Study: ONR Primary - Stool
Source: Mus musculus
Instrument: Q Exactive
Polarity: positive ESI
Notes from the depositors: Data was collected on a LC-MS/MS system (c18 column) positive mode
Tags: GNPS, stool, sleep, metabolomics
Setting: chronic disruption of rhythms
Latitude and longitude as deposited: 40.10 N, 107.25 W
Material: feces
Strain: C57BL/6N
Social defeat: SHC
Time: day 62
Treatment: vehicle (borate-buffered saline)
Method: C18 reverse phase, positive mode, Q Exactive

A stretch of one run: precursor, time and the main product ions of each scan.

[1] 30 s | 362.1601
84.0810 : 11
86.0963 : 7
136.0621 : 24
262.1060 : 9
301.1299 : 12
362.1623 : 100

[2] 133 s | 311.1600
82.0656 : 6
111.9993 : 5
184.0963 : 6
254.2518 : 6
270.9684 : 6
311.1583 : 100

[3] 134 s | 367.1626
147.0919 : 24
281.1500 : 100
282.1535 : 8
350.1337 : 11

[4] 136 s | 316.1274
114.0664 : 100
115.0702 : 9
126.9590 : 7
169.2020 : 7
237.1952 : 8
244.0708 : 7
314.2689 : 7
316.1273 : 86

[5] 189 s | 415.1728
72.0285 : 9
158.8564 : 8
397.2576 : 14
415.1751 : 100

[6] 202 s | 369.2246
56.5678 : 5
73.1497 : 6
82.3591 : 6
205.6178 : 8
369.2255 : 100

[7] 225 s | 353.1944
51.9367 : 25
69.0704 : 26
93.0701 : 26
157.1014 : 38
183.1165 : 37
211.1479 : 60
233.0813 : 36
271.1694 : 47
353.1975 : 100

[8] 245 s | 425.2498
60.0311 : 6
72.0248 : 6
118.1471 : 8
425.2510 : 100

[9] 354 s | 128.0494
51.9055 : 4
55.9349 : 41
59.9307 : 13
88.9684 : 10
118.9674 : 10
128.0495 : 100

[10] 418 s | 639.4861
78.0647 : 4
261.7835 : 4
321.2102 : 53
339.2210 : 100
357.2317 : 67
375.2396 : 6

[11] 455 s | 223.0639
68.0284 : 21
97.0644 : 23
175.1074 : 22
223.0639 : 100

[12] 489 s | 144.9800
62.9294 : 20
103.9556 : 12
121.9662 : 100

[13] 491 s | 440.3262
62.8964 : 3
100.0438 : 3
158.0340 : 14
305.2827 : 3
440.3260 : 100

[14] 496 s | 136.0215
87.0534 : 3
91.0540 : 3
94.8999 : 6
96.0687 : 2
107.0855 : 4
109.0761 : 6
136.0217 : 100

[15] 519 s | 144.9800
62.9295 : 19
103.9557 : 15
121.9662 : 100
144.9820 : 3

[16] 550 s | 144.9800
62.9295 : 19
103.9557 : 13
121.9663 : 100
144.9819 : 3

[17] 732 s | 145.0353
62.9295 : 5
84.9599 : 13
97.0078 : 8
103.9556 : 4
104.0088 : 4
121.9663 : 34
122.0193 : 100
140.0302 : 6

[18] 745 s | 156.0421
52.9948 : 4
72.9374 : 59
74.0966 : 9
90.9478 : 8
104.8742 : 5
113.9638 : 55
114.9656 : 13
115.9639 : 11
129.8499 : 5
130.0540 : 5
130.0631 : 12
131.8237 : 7
131.9741 : 22
132.9588 : 11
142.9672 : 23
156.0424 : 100
